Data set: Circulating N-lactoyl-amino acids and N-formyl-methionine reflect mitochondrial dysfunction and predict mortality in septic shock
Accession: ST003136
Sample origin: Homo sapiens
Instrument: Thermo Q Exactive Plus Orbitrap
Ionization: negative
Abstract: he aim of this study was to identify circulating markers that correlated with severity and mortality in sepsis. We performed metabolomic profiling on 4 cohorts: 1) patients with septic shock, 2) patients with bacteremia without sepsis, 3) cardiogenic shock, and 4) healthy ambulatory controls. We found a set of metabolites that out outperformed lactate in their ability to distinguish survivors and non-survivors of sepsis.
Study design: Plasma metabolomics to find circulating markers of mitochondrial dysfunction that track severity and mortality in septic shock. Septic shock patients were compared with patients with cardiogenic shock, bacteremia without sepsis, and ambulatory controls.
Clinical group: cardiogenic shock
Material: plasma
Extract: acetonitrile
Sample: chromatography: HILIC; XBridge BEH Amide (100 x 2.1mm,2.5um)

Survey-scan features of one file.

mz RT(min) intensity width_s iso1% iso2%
331.192 2.56 7.5e4 9 - -
238.078 2.56 7.3e4 15 - -
241.615 2.56 7.2e4 10 - -
233.057 2.56 7.2e4 15 - -
621.401 2.56 7.1e4 12 - -
285.125 2.56 7.0e4 15 - -
227.129 2.56 6.8e4 14 - -
262.113 2.56 6.4e4 6 - -
147.066 2.56 6.3e4 7 - -
241.217 2.56 6.2e4 16 - -
775.680 2.56 6.0e4 9 - -
229.145 2.56 6.0e4 11 - -
164.002 2.56 5.8e4 19 - -
140.010 2.56 5.8e4 8 - -
368.190 2.56 5.7e4 7 - -
297.171 2.56 5.7e4 35 - -
208.062 2.56 5.2e4 20 - -
288.055 2.56 5.1e4 10 - -
267.091 2.56 4.7e4 101 - -
298.128 2.56 4.6e4 24 - -
505.033 2.58 7.9e5 15 24 -
202.109 2.58 6.5e5 15 11 -
283.264 2.58 6.5e5 12 19 -
157.087 2.58 6.3e5 11 8 -
76.970 2.58 6.2e5 11 - -
281.249 2.58 5.9e5 12 19 -
285.207 2.58 5.4e5 14 - -
196.994 2.58 5.2e5 10 - -
103.015 2.58 5.0e5 9 - -
154.947 2.58 4.3e5 10 - -
214.094 2.58 3.7e5 9 27 -
265.145 2.58 3.6e5 11 18 -
327.154 2.58 3.4e5 10 41 -
218.031 2.58 2.8e5 16 - -
127.999 2.58 2.8e5 14 - -
173.958 2.58 2.5e5 11 - -
263.078 2.58 2.4e5 10 20 -
469.172 2.58 2.4e5 11 32 -
95.980 2.58 2.2e5 11 - -
88.004 2.58 2.1e5 12 - -
